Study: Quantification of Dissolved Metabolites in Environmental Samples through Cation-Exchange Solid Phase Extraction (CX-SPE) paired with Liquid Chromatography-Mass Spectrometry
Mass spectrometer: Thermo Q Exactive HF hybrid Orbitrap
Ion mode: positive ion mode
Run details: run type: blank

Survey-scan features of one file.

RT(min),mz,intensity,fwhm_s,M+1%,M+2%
0.06,83.049,1.1e5,5,-,-
0.06,123.044,1.1e5,5,-,-
0.06,97.102,1.1e5,6,-,-
0.06,227.390,1.1e5,7,-,-
0.06,116.071,1.0e5,12,-,-
0.06,214.319,1.0e5,5,-,-
0.06,224.064,8.8e4,5,-,-
0.06,135.117,8.4e4,5,-,-
0.06,111.117,8.1e4,6,-,-
0.06,159.138,7.9e4,5,-,-
0.06,123.117,6.6e4,3,-,-
0.06,125.096,5.7e4,7,-,-
0.07,109.101,1.2e5,6,-,-
0.07,79.055,1.2e5,5,-,-
0.07,107.086,1.2e5,7,-,-
0.07,113.035,8.0e4,3,-,-
0.07,115.039,6.3e4,5,-,-
0.07,121.032,5.8e4,5,-,-
0.09,139.112,1.2e5,4,-,-
0.09,371.101,1.2e5,4,-,-
0.09,186.185,1.0e5,7,-,-
0.09,108.056,9.3e4,4,-,-
0.09,148.039,7.6e4,5,-,-
0.10,111.080,9.7e4,8,-,-
0.12,141.066,3.8e4,12,-,-
0.14,130.134,5.4e4,5,-,-
0.14,280.121,5.3e4,9,-,-
0.14,128.071,4.1e4,11,-,-
0.15,380.174,9.2e4,10,-,-
0.15,144.077,6.0e4,27,-,-
0.15,394.189,5.0e4,10,-,-
0.15,398.265,5.0e4,10,-,-
0.15,381.238,4.5e4,9,-,-
0.15,256.264,3.7e4,13,-,-
0.15,310.310,3.6e4,13,-,-
0.15,340.348,3.3e4,6,-,-
0.15,252.123,3.3e4,8,-,-
0.15,358.201,2.4e4,7,-,-
0.17,460.270,1.0e5,11,-,-
0.17,533.350,4.8e4,7,-,-
0.17,336.326,4.5e4,63,-,-
0.17,449.265,4.0e4,9,-,-
0.17,352.260,2.6e4,8,-,-
0.17,150.091,2.5e4,37,-,-
0.17,512.504,2.5e4,74,-,-
0.17,411.261,2.4e4,26,-,-
0.17,398.217,2.2e4,7,-,-
0.18,398.125,8.7e4,17,-,-
0.18,312.276,5.1e4,43,-,-
0.18,394.234,4.4e4,15,-,-
0.18,126.077,3.5e4,9,-,-
0.18,288.207,2.4e4,23,-,-
0.18,297.192,2.0e4,18,-,-
0.20,252.138,5.3e4,15,-,-
0.20,108.081,4.6e4,42,-,-
0.20,316.175,3.8e4,12,-,-
0.22,89.108,1.1e5,62,-,-
0.22,136.971,8.8e4,27,-,-
0.22,91.051,8.6e4,71,-,-
0.22,298.176,3.5e4,20,-,-
0.22,449.338,3.4e4,78,-,-
0.22,371.327,1.9e4,8,-,-
0.23,138.969,8.7e4,25,-,-
0.23,371.229,2.6e4,75,-,-
0.23,156.102,2.4e4,18,-,-
0.23,308.197,1.9e4,7,-,-
0.25,246.243,4.0e4,125,-,-
0.25,136.076,3.4e4,59,-,-
0.25,279.159,2.8e4,12,-,-
0.25,239.149,2.5e4,43,-,-
0.25,229.199,2.3e4,22,-,-
0.25,300.195,2.1e4,11,-,-
0.25,421.049,1.9e4,6,-,-
0.25,119.090,1.8e4,6,-,-
0.26,433.255,2.4e4,12,-,-
0.26,406.056,2.0e4,11,-,-
0.26,220.133,1.7e4,15,-,-
0.30,90.011,5.9e4,19,-,-
0.30,135.102,3.1e4,57,-,-
0.30,226.108,2.0e4,11,-,-
0.30,141.091,1.8e4,12,-,-
0.31,275.278,3.5e4,90,-,-
0.31,227.375,2.2e4,6,-,-
0.31,115.095,1.8e4,7,-,-
0.33,294.952,5.5e4,78,-,-
0.33,315.301,3.2e4,80,-,-
0.33,249.124,2.8e4,74,-,-
0.33,175.098,1.9e4,13,-,-
0.33,403.234,1.9e4,11,-,-
0.33,89.060,1.9e4,13,-,-
0.34,223.977,6.7e4,85,-,-
0.34,397.974,5.3e4,82,-,-
0.34,93.034,2.9e4,15,-,-
0.34,167.118,1.6e4,17,-,-
0.36,445.383,5.0e4,81,-,-
0.36,134.097,3.6e4,58,-,-
0.36,318.300,2.7e4,21,-,-
0.36,398.994,2.4e4,58,-,-
0.36,302.223,1.9e4,5,-,-
0.36,149.060,1.8e4,11,-,-
